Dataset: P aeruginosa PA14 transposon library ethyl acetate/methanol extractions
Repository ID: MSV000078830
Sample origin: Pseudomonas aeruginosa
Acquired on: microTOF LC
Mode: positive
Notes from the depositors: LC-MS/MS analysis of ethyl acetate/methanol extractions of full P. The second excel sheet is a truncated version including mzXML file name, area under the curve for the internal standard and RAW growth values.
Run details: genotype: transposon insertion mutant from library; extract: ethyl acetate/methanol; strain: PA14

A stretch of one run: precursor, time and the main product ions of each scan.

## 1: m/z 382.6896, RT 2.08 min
244.1699:100, 167.0797:52, 196.0596:51, 217.1288:45, 195.0757:36, 215.1346:32, 185.0969:30, 226.1523:27, 183.1508:27, 129.1013:27, 189.1241:26, 102.0537:24, 264.1331:24, 211.1386:23, 153.1084:22, 213.0876:21, 286.1730:20, 168.0665:20, 255.1099:18, 70.0656:18, 155.0821:17, 266.1283:17, 139.0874:16, 110.0753:15, 120.0800:15, 328.1615:15, 181.0972:14, 229.1529:14, 245.1224:14, 150.0523:13, 140.0739:13, 178.0361:12, 148.0369:11, 169.1328:11, 199.1075:11, 200.0775:11

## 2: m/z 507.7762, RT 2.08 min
217.1166:100, 227.1140:71, 110.0708:66, 314.1707:43, 391.2020:35, 363.1759:24, 266.1219:24, 419.2013:20, 237.1091:19, 437.2204:18, 392.2092:18, 345.1651:14, 346.1476:14, 474.2160:13, 347.1575:13, 183.1512:12, 476.2695:12, 315.1735:12, 215.1397:12, 267.1231:12, 328.6850:12, 181.0959:11, 209.1008:10, 473.2305:10, 249.0927:10, 191.0836:10, 302.1565:8, 70.0667:8, 226.1222:8, 182.0969:8, 328.1746:7, 342.6714:7, 491.2312:7, 171.1476:7, 300.1395:7, 364.1683:7

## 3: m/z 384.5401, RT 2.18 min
215.1377:100, 110.0711:71, 259.1375:68, 127.0866:48, 155.0856:44, 266.1225:37, 237.1172:33, 363.1655:31, 183.1440:30, 70.0653:29, 217.1127:26, 272.1588:23, 209.0976:21, 251.1330:19, 228.1165:19, 315.1570:18, 169.1330:18, 216.1422:17, 166.0589:17, 235.1091:15, 277.0941:15, 182.0734:14, 208.1178:13, 345.1615:13, 300.1509:13, 64.0392:12, 207.1198:12, 219.1166:12, 267.1375:12, 301.1621:12, 222.0768:11, 221.0955:11, 101.0725:11, 173.0954:11, 248.1109:11, 297.1218:11

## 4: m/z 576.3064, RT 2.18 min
314.1731:100, 235.1189:90, 217.1272:79, 363.1713:64, 428.2138:60, 315.1550:47, 266.1268:34, 215.1351:32, 245.1264:29, 211.1418:26, 226.1182:26, 110.0739:25, 331.1627:23, 364.1784:23, 120.0826:22, 500.2440:21, 216.1009:19, 237.1256:18, 420.2327:18, 363.6734:18, 209.0937:17, 405.7331:17, 213.1336:17, 332.2274:16, 155.0930:16, 259.1374:16, 301.1603:16, 198.1188:15, 138.0753:15, 183.1503:15, 219.1322:14, 187.1422:12, 223.1518:12, 456.8325:11, 556.3056:11, 391.1655:11

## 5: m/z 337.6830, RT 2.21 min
244.1309:100, 147.0756:85, 233.1286:84, 136.0748:49, 227.1037:49, 130.0496:47, 70.0645:45, 143.1192:32, 245.1351:21, 72.0793:20, 234.1299:16, 169.0943:12, 261.1280:10, 84.0438:9, 148.0800:9, 332.1528:7, 101.0725:7, 184.1089:7, 153.1050:6, 98.0644:6, 176.1216:6, 221.1847:6, 120.0666:6, 195.1085:6, 131.0657:6, 155.0794:6, 199.1051:6, 239.0459:6, 119.0516:5, 158.0845:5, 97.0445:5, 263.1331:5, 235.1300:5, 243.1333:5, 166.9873:5, 226.0515:5

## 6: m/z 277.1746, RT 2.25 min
211.1432:100, 169.1330:86, 183.1497:68, 86.0948:67, 84.0442:57, 227.0994:48, 130.0474:47, 98.0612:45, 244.1302:32, 70.0648:31, 147.0768:31, 100.0754:31, 245.1351:27, 194.1176:26, 184.1527:20, 115.0841:16, 264.2115:16, 155.0037:16, 234.1341:15, 197.1252:14, 135.0950:14, 159.0934:14, 153.1050:13, 212.1508:12, 199.1017:12, 259.1620:12, 103.0558:12, 152.0658:12, 120.0905:11, 144.1083:11, 126.0433:10, 141.0640:10, 99.0641:10, 150.0431:10, 102.0553:9, 201.1249:9

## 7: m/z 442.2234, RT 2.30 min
213.1253:100, 229.1535:44, 183.1503:31, 181.0601:25, 235.1166:23, 217.0925:23, 102.0554:21, 245.0803:21, 167.0780:21, 214.1304:21, 116.0684:20, 86.0929:20, 110.0737:20, 203.1014:20, 211.1359:20, 199.0678:19, 227.0671:18, 130.1006:18, 197.1225:18, 312.1661:17, 122.0609:15, 247.0551:15, 242.1505:15, 223.1572:14, 226.1187:14, 126.0505:13, 159.0693:13, 338.1559:13, 303.1513:13, 325.2015:13, 146.0657:13, 244.0955:13, 351.7815:12, 364.1543:12, 200.1432:12, 328.1970:12

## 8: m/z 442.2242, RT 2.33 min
213.1232:100, 200.1391:23, 229.1513:17, 116.0708:17, 155.1133:15, 183.1384:10, 214.1284:10, 326.2081:7, 185.1655:7, 167.1521:7, 354.3683:6, 266.1478:6, 186.1250:6, 209.0016:5, 70.0607:5, 110.0753:5, 115.0863:5, 215.1266:5, 156.1167:4, 227.1013:4, 178.1302:4, 166.0825:4, 211.1385:4, 327.1353:4, 357.2178:4, 411.1823:4, 117.0640:4, 162.1062:4, 228.1159:4, 230.1462:4, 356.1464:4, 126.0934:4, 176.1197:4, 191.1281:4, 274.1065:4, 396.2245:4

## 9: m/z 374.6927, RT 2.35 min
167.0804:100, 244.1658:91, 217.1351:38, 185.0910:37, 226.1507:27, 147.1118:23, 233.0901:16, 120.0824:15, 70.0651:15, 130.0824:13, 218.1369:12, 209.1236:12, 129.1084:7, 186.0924:7, 168.0816:6, 166.0840:6, 264.1315:6, 140.0728:5, 206.0907:5, 94.0581:5, 170.1023:5, 102.0552:5, 110.0687:5, 176.0267:5, 316.1501:5, 245.1447:5, 227.1041:4, 271.1177:4, 201.1324:4, 208.1363:4, 251.0988:4, 332.1346:4, 187.1074:4, 104.0540:4, 121.0840:4, 182.1079:4

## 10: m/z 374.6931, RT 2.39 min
167.0835:100, 244.1691:82, 245.1287:45, 217.1331:43, 185.0923:40, 70.0657:34, 147.1130:31, 84.0455:21, 140.0691:19, 129.1030:19, 120.0862:17, 218.1336:16, 203.0732:13, 242.1405:13, 87.0918:12, 171.0811:12, 233.0973:12, 243.1372:12, 229.1479:12, 123.0487:11, 294.7427:11, 138.0821:11, 317.1938:11, 227.1681:11, 277.1437:11, 125.0792:10, 186.0862:10, 186.9567:10, 197.1315:10, 213.0852:10, 279.1529:10, 326.1563:10, 370.1756:9, 164.0762:9, 294.1302:9, 136.0821:9

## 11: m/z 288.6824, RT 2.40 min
223.1558:100, 110.0716:89, 178.1329:84, 251.1485:50, 70.0669:18, 116.0714:15, 179.1355:12, 224.1534:12, 181.1030:11, 206.1274:10, 252.1559:8, 150.0759:8, 108.0519:7, 111.0808:7, 143.0849:7, 183.1545:7, 184.1523:7, 230.1331:7, 95.0644:7, 86.0954:7, 253.1578:7, 151.1241:6, 239.8745:6, 84.0789:6, 176.1198:6, 132.0454:6, 158.9086:6, 99.0452:5, 202.1054:5, 213.1410:5, 233.1404:5, 135.0654:5, 167.1604:5, 192.1517:5, 203.1113:5, 180.1521:5

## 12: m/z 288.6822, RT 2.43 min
110.0709:100, 178.1329:68, 223.1560:60, 251.1480:20, 224.1594:20, 111.0742:14, 116.0723:13, 206.1288:12, 179.1343:7, 190.1416:7, 166.0578:6, 273.0100:6, 61.0156:6, 98.0580:6, 70.0623:6, 93.0455:5, 186.0860:5, 83.0534:5, 87.0918:5, 123.0486:5, 172.0661:5, 221.1619:5, 102.0875:5, 136.0820:5, 86.0953:4, 122.0749:4, 144.0777:4, 275.1340:4, 189.0891:4, 198.9882:4, 234.1243:4, 253.1432:4, 159.1013:4, 177.1108:4, 84.0437:4, 169.0030:4

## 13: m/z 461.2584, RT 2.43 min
229.1558:100, 263.1368:29, 360.1947:18, 157.0977:16, 230.1549:13, 86.0953:13, 205.1023:12, 70.0640:11, 169.1320:11, 211.1448:8, 179.1098:8, 184.1504:8, 182.0648:7, 147.0846:7, 269.7235:7, 101.0725:7, 251.1062:7, 328.1159:7, 193.0804:6, 197.1258:6, 160.0756:6, 330.1858:6, 248.1079:6, 182.1251:6, 183.1438:6, 71.0668:6, 228.1839:6, 231.1906:5, 248.1782:5, 271.1596:5, 384.0753:5, 112.0771:5, 400.2566:5, 348.1920:5, 361.2120:5, 117.0709:5

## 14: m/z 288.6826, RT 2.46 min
110.0717:100, 223.1545:80, 178.1338:64, 251.1486:31, 116.0708:18, 70.0652:16, 206.1266:10, 86.0965:10, 179.1346:9, 83.0591:7, 224.1618:7, 95.0613:6, 252.1549:5, 138.0694:5, 181.1144:5, 84.0788:5, 111.0718:4, 234.1181:4, 108.0584:4, 183.1485:4, 166.0577:4, 136.0919:4, 207.1377:3, 222.1562:3, 161.1094:3, 87.0977:3, 220.1392:3, 145.0355:3, 274.2013:2, 146.9764:2, 218.1294:2, 186.0946:2, 167.0778:2, 71.0721:2, 121.0700:2, 247.0747:2

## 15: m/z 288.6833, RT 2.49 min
110.0724:100, 223.1543:59, 178.1345:52, 251.1497:21, 70.0662:16, 116.0707:16, 224.1562:8, 86.0952:7, 179.1360:6, 111.0742:6, 83.0609:5, 206.1280:5, 95.0609:5, 234.1293:4, 183.1474:4, 252.1542:3, 93.0451:3, 181.1071:3

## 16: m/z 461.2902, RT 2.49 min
360.1907:100, 263.1411:96, 169.1333:58, 361.1939:24, 264.1450:19, 197.1293:17, 70.0666:13, 166.0797:13, 229.1521:13, 244.1280:11, 217.1274:10, 110.0715:9, 98.0580:9, 302.1530:8, 129.1024:8, 348.1854:8, 447.1434:8, 251.1367:8, 295.1802:8, 71.0668:7, 331.1826:7, 185.0874:7, 138.0745:6, 170.1235:6, 175.0892:6, 198.1312:6, 213.1873:6, 241.1197:6, 215.1555:6, 250.1098:6, 449.2350:6, 104.0611:6, 188.0737:6, 203.1183:6, 265.1579:6, 459.2196:6

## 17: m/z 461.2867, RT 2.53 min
263.1391:100, 360.1909:57, 169.1357:26, 361.1946:23, 264.1397:20, 197.1310:15, 229.1479:12, 245.1281:10, 183.1503:9, 246.1242:9, 363.2024:7, 348.1804:6, 98.0581:6, 125.0934:6, 213.1108:6, 217.1348:6, 185.0529:5, 70.0670:5, 136.0673:5, 287.0460:5, 251.1393:5, 187.0782:5, 271.1073:5, 295.1367:5, 110.0754:5, 437.1877:5, 230.1537:5, 373.1739:5, 193.0717:5, 219.1570:5, 264.2248:5, 267.1130:5, 272.0632:5, 349.1920:5, 126.0577:4, 143.1154:4

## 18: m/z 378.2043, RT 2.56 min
212.1014:100, 167.0793:52, 157.0604:52, 309.1424:52, 86.0947:48, 175.0751:41, 229.1580:40, 184.1056:35, 70.0693:26, 300.1145:22, 201.1226:22, 239.1334:20, 270.1415:17, 166.0825:16, 195.0740:15, 307.1707:15, 193.1336:14, 115.0535:14, 202.1204:14, 203.0714:13, 213.0984:13, 125.0713:12, 143.0879:11, 354.7524:11, 87.0561:11, 215.1311:11, 136.0746:10, 155.0831:10, 282.0905:10, 181.1458:10, 269.1168:10, 308.1610:10, 109.0746:9, 178.0536:9, 342.1291:9, 126.0719:9

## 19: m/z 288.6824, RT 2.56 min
110.0699:100, 178.1338:59, 223.1540:52, 116.0678:27, 111.0740:25, 93.0431:21, 251.1532:19, 224.1621:18, 70.0656:17, 83.0592:16, 120.0761:10, 219.1286:10, 171.0810:10, 175.0893:10, 95.0613:9, 108.0518:9, 179.1122:8, 180.1692:8, 222.1869:8, 221.1525:8, 181.1029:7, 197.1045:7, 206.1181:7, 97.0320:7, 97.9949:7, 91.0557:7, 193.1336:7, 246.1341:6, 248.2586:6, 233.1306:5, 87.1037:5, 189.1155:5, 252.1504:5, 202.1386:5, 223.0552:4

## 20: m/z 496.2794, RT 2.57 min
266.1149:100, 183.1488:81, 351.2044:55, 183.0738:27, 352.2052:22, 213.1223:16, 229.1552:12, 215.1352:12, 211.1356:12, 120.0901:11, 139.0875:11, 143.1153:11, 203.0549:10, 115.0932:10, 141.0640:10, 234.1048:10, 321.6593:10, 438.2346:10, 185.1070:9, 479.2392:9, 298.1006:9, 170.0737:9, 238.1080:9, 260.2097:9, 267.0921:9, 291.0989:9, 271.1597:8, 312.1959:8, 155.0831:8, 374.9983:8, 159.0773:8, 174.1123:8, 239.1200:8, 359.1833:8, 415.7186:8, 70.0656:7

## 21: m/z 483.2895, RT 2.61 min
215.1391:100, 183.1478:28, 308.1924:25, 211.1411:22, 86.0961:19, 294.1820:13, 391.2392:12, 365.2211:10, 184.1433:10, 70.0659:10, 217.1420:9, 309.1884:8, 312.1962:8, 212.1418:8, 195.1166:7, 410.2389:7, 440.2422:7, 280.1970:7, 279.1630:7, 319.7070:7, 278.1097:7, 216.1404:6, 155.0835:6, 140.0738:6, 185.1010:6, 196.1301:6, 323.7084:6, 422.2336:6, 180.0150:5, 221.1427:5, 396.2114:5, 171.1188:5, 197.1344:5, 307.1964:5, 311.1715:5, 246.1414:5

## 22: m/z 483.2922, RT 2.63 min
215.1401:100, 211.1413:21, 308.1961:19, 86.0956:19, 183.1489:17, 70.0656:14, 216.1416:12, 98.0591:10, 312.2048:8, 409.2417:7, 440.2392:7, 230.1127:7, 196.1134:7, 126.0529:6, 217.1372:6, 355.2084:6, 391.2299:6, 262.1950:6, 313.1552:6, 120.0760:6, 426.2714:5, 171.1141:5, 280.2015:5, 184.1001:5, 310.7219:5, 410.2400:5, 421.2794:5, 294.1803:4, 229.1530:4, 199.1049:4, 322.6771:4, 167.1109:4, 195.1108:4, 169.1167:4, 253.1710:4, 322.1850:4

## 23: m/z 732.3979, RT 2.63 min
244.1656:100, 344.1810:64, 730.3633:23, 233.1646:18, 340.1299:18, 217.1358:18, 227.1050:18, 226.1536:16, 261.1586:14, 345.1861:14, 389.2178:12, 454.2301:11, 245.1612:10, 229.1179:9, 488.2872:9, 147.1114:8, 199.1071:7, 129.1003:6, 120.0801:6, 70.0645:6, 391.2332:6, 459.2019:5, 234.1692:5, 361.2140:4, 278.1826:4, 86.0962:4, 247.1293:4, 218.1294:4, 341.1346:4, 326.1821:4, 167.0819:3, 338.1361:3, 215.0822:3, 101.0700:3, 472.2389:3, 390.2157:3

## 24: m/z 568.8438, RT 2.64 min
230.1119:100, 226.1197:47, 339.2054:22, 468.2403:22, 229.1560:21, 213.0875:19, 231.1191:16, 198.1227:10, 197.1300:10, 243.1339:9, 133.0598:9, 168.0844:8, 215.1422:7, 469.2459:7, 451.2292:7, 200.1676:7, 340.2007:7, 169.1300:6, 337.1481:5, 115.0892:5, 251.1087:5, 536.3029:5, 563.3143:5, 132.0818:5, 419.7305:5, 326.1775:5, 342.2479:5, 440.2493:5, 137.0726:5, 309.1957:5, 322.1736:5, 566.3458:5, 86.0953:4, 353.1811:4, 453.2677:4, 538.3630:4

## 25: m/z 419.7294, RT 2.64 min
230.1134:100, 155.0821:97, 183.1465:70, 217.1350:67, 245.1246:59, 337.2257:48, 213.0833:40, 70.0645:39, 127.0843:37, 252.1324:28, 240.1692:26, 399.2019:26, 338.2150:18, 246.1328:16, 365.2193:15, 275.1519:15, 285.1930:14, 156.0792:14, 177.0004:14, 249.1228:12, 166.0577:11, 268.1658:11, 228.0970:10, 184.1433:10, 366.2181:10, 120.0796:10, 302.1460:10, 320.1175:10, 115.0520:9, 253.1407:9, 341.1508:9, 133.0611:9, 179.1182:9, 224.1426:9, 251.1490:9, 269.1635:9

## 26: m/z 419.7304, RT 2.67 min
217.1326:100, 155.0816:76, 230.1116:70, 252.1353:49, 245.1295:46, 337.2223:43, 127.0878:33, 183.1464:32, 213.0879:23, 172.1077:17, 246.1236:16, 302.1489:16, 338.2211:16, 365.2125:14, 165.0652:14, 220.0066:14, 268.1761:14, 70.0655:13, 179.0669:13, 227.0872:13, 71.0667:12, 113.0372:12, 265.2198:12, 291.1093:12, 184.1000:12, 170.0484:11, 244.1589:11, 288.1804:11, 377.1360:11, 120.0829:11, 133.0578:11, 189.0888:11, 199.0958:11, 211.1445:11, 285.1965:11, 308.1205:11

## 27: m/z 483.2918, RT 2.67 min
215.1353:100, 183.1507:39, 211.1395:31, 391.2336:24, 212.1302:19, 216.1388:18, 322.1733:17, 312.1901:17, 268.1640:16, 169.1323:14, 70.0637:13, 126.0633:13, 326.2131:13, 167.0829:12, 379.1936:12, 217.1043:11, 410.2467:11, 284.1299:10, 311.1979:10, 155.0804:10, 98.0579:9, 296.6777:9, 381.2408:9, 197.1341:9, 213.1353:9, 101.0788:8, 309.1935:8, 385.1123:8, 251.1994:8, 258.1124:8, 383.2508:8, 469.2858:8, 170.0401:7, 219.0999:7, 285.1909:7, 423.2372:7

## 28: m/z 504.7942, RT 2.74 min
230.1140:100, 226.1192:51, 213.0879:34, 339.2054:24, 468.2401:22, 169.1365:21, 70.0655:21, 325.1915:18, 438.2673:18, 197.1238:17, 214.1543:17, 354.1620:15, 212.0994:14, 227.1189:12, 469.2498:12, 115.0861:11, 290.1529:11, 307.1730:10, 117.0775:10, 391.1900:10, 140.1416:10, 340.1920:10, 214.0991:9, 294.1840:8, 502.2666:7, 302.1524:7, 371.1736:7, 201.1302:7, 231.1181:7, 232.1190:7, 353.1687:7, 366.2362:7, 71.0582:7, 230.0261:7, 242.1226:7, 410.2586:7

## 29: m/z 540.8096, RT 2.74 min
215.1371:100, 211.1422:41, 229.1478:40, 155.1171:36, 183.1439:36, 200.1386:31, 216.1410:27, 212.1038:20, 213.1590:20, 410.2464:19, 294.1840:16, 308.1839:16, 345.2002:16, 98.0262:16, 199.1066:14, 365.1879:14, 126.0859:14, 344.2537:14, 70.0655:13, 315.1415:13, 298.1549:12, 184.1409:11, 186.1639:11, 230.1201:11, 233.1690:11, 101.0723:11, 187.1479:11, 197.1243:11, 226.1004:11, 236.1568:11, 317.1929:11, 223.1375:10, 255.1342:10, 423.2239:10, 484.2886:10, 185.1651:10

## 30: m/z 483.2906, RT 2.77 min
215.1366:100, 70.0654:28, 308.1984:24, 409.2389:18, 211.1384:16, 127.0826:14, 212.1375:13, 312.1910:12, 214.1291:11, 204.0967:11, 225.0743:11, 332.0639:11, 193.1241:10, 199.1045:10, 115.0860:10, 157.0733:9, 126.0930:9, 399.2360:9, 186.0942:9, 384.1742:9, 165.0650:8, 226.1466:8, 243.1348:8, 295.1795:8, 267.1746:8, 294.2385:8, 313.1416:8, 183.1459:8, 309.2063:8, 138.1266:8, 252.1387:8, 319.1710:8, 320.0940:8, 184.1084:7, 202.1107:7, 380.2365:7

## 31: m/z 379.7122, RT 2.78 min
217.1324:100, 199.1097:25, 245.1233:24, 268.1643:21, 227.1033:20, 171.1119:19, 229.1256:19, 120.0824:16, 183.1130:11, 298.1572:11, 374.1801:9, 118.0818:9, 378.1884:8, 143.1199:7, 247.1243:7, 121.1116:7, 194.1264:7, 141.1165:7, 344.1943:7, 131.0799:6, 148.0753:6, 170.1313:6, 211.0979:6, 285.1152:6, 84.0435:6, 261.1351:6, 218.1377:6, 235.1194:6, 284.1151:6, 98.0577:6, 136.0742:6, 215.1082:6, 72.0828:5, 114.0558:5, 163.0647:5, 270.1626:5

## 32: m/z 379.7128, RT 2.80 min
217.1325:100, 199.1069:45, 70.0658:43, 227.1013:31, 245.1304:29, 183.1146:24, 229.1155:24, 218.1349:21, 171.1134:20, 72.0818:20, 120.0785:20, 268.1642:18, 143.1180:15, 344.1813:14, 316.1680:13, 197.1299:13, 169.1029:13, 298.1507:11, 246.1264:9, 174.1231:9, 144.1219:9, 84.0370:8, 141.1007:8, 194.1215:8, 228.1062:8, 273.1240:7, 172.1015:7, 170.1394:7, 183.0204:7, 342.1754:7, 374.1673:6, 345.1917:6, 326.1714:5, 88.0459:5, 152.0811:5, 248.1008:5

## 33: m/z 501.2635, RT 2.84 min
230.1120:100, 155.0822:67, 337.2224:40, 245.1249:36, 183.1500:33, 217.1305:31, 261.1182:31, 213.0847:28, 70.0666:27, 252.1388:19, 240.1701:17, 136.0752:16, 120.0830:16, 172.1061:13, 329.1903:13, 233.1275:12, 239.1211:12, 301.1957:12, 399.1953:11, 153.0812:10, 285.1912:10, 241.1791:10, 204.1365:10, 365.2197:10, 390.1821:9, 272.1259:9, 315.1193:9, 372.1941:9, 127.0868:9, 419.7176:8, 116.0718:8, 133.0652:8, 338.2289:8, 358.2061:8, 384.2000:8, 226.0952:8

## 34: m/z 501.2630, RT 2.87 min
230.1141:100, 229.0959:77, 155.0829:46, 183.1471:45, 252.1275:44, 70.0648:43, 184.0751:39, 337.2148:37, 233.1296:35, 217.1372:28, 130.0605:25, 213.0900:23, 127.0973:20, 231.1145:18, 477.2510:15, 399.2051:15, 185.0856:14, 136.0789:14, 224.1005:14, 183.0920:14, 261.1172:13, 356.1101:13, 309.1174:12, 263.2101:12, 120.1376:12, 257.0892:12, 195.0872:11, 214.1003:11, 265.1371:11, 260.1547:11, 306.1436:11, 387.2044:11, 113.0712:11, 204.1395:11, 240.1705:11, 271.1280:11

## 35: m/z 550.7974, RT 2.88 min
230.1113:100, 337.2179:47, 229.1531:42, 155.0815:34, 183.1481:25, 235.1438:22, 252.1326:22, 213.0922:16, 240.1721:16, 231.1147:15, 217.1389:15, 136.0744:13, 365.2160:12, 245.1223:10, 433.2092:10, 381.6929:9, 98.0580:9, 285.1158:9, 224.1482:8, 246.9746:8, 326.2060:8, 127.0901:8, 226.1567:8, 129.1028:8, 389.2264:8, 363.1814:7, 168.0844:7, 390.2079:7, 185.1519:7, 261.1357:7, 371.1988:7, 443.1761:7, 324.2189:7, 500.6830:7, 207.1075:7, 366.2186:7

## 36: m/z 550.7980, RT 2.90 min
230.1142:100, 183.1492:42, 365.2153:41, 155.0812:33, 337.2213:31, 217.1325:29, 245.1280:18, 240.1707:18, 136.0775:17, 213.0883:15, 235.1432:14, 252.1338:13, 211.1457:13, 399.1971:12, 229.1508:11, 338.2265:11, 263.1395:10, 231.1172:9, 156.0804:8, 133.0652:8, 218.1313:7, 224.1346:7, 366.2147:6, 264.1440:6, 70.0661:5, 232.1193:5, 254.1480:5, 236.1504:4, 291.1748:4, 372.2136:4, 496.2430:4, 485.6509:4, 484.3104:4, 184.1479:4, 314.2082:4, 400.2510:4

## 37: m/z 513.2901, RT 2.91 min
245.1147:100, 217.1350:35, 342.1795:26, 455.2613:24, 171.1466:16, 120.0830:16, 70.0638:14, 246.1208:11, 472.2847:10, 167.1161:9, 195.1080:9, 227.0970:8, 427.2683:8, 199.1364:7, 214.1437:7, 249.1430:7, 358.2022:7, 84.0437:7, 209.0960:6, 261.1563:6, 229.1062:5, 278.1630:5, 197.1274:5, 215.1393:5, 343.1720:5, 486.2627:5, 487.2710:5, 83.0591:5, 326.1908:5, 456.2627:5, 428.2758:4, 166.0742:4, 490.2268:4, 86.0915:4, 196.1104:4, 218.1334:4

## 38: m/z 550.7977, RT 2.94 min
230.1130:100, 155.0819:50, 213.0875:39, 337.2226:38, 183.1475:34, 211.1444:29, 263.1383:27, 229.1535:27, 70.0649:25, 217.1327:24, 245.1294:23, 136.0764:20, 252.1328:20, 365.2173:20, 231.1205:15, 235.1418:13, 240.1703:12, 302.1433:12, 399.1995:9, 342.1886:7, 324.2329:7, 120.0829:7, 169.1327:6, 343.1948:6, 366.2206:6, 338.2254:5, 133.0564:5, 204.1368:5, 216.0257:4, 285.1909:4, 137.0765:4, 314.1694:4, 350.1467:4, 87.0500:4, 224.1346:4, 269.1620:4

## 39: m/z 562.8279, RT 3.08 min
217.1335:100, 171.1485:67, 245.1195:65, 455.2641:62, 342.1808:55, 344.1797:52, 227.1010:41, 229.1182:35, 199.1322:34, 195.1125:29, 120.0814:26, 427.2709:21, 98.0579:21, 472.2919:19, 326.1726:18, 167.1189:16, 358.2137:14, 86.0964:14, 343.1911:14, 118.0867:14, 355.1603:13, 72.0787:13, 314.1857:13, 428.2767:12, 486.2617:12, 183.1151:11, 456.2687:11, 555.3241:11, 556.3364:10, 292.1641:10, 209.0989:10, 389.2175:10, 197.1284:10, 306.1462:10, 70.0622:10, 372.1966:9

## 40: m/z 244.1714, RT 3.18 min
244.1699:100, 159.0651:39, 172.0754:33, 184.0739:12, 92.0679:8, 146.0580:7, 160.0673:7, 242.1498:7, 173.0789:6, 120.0479:6, 185.0784:5
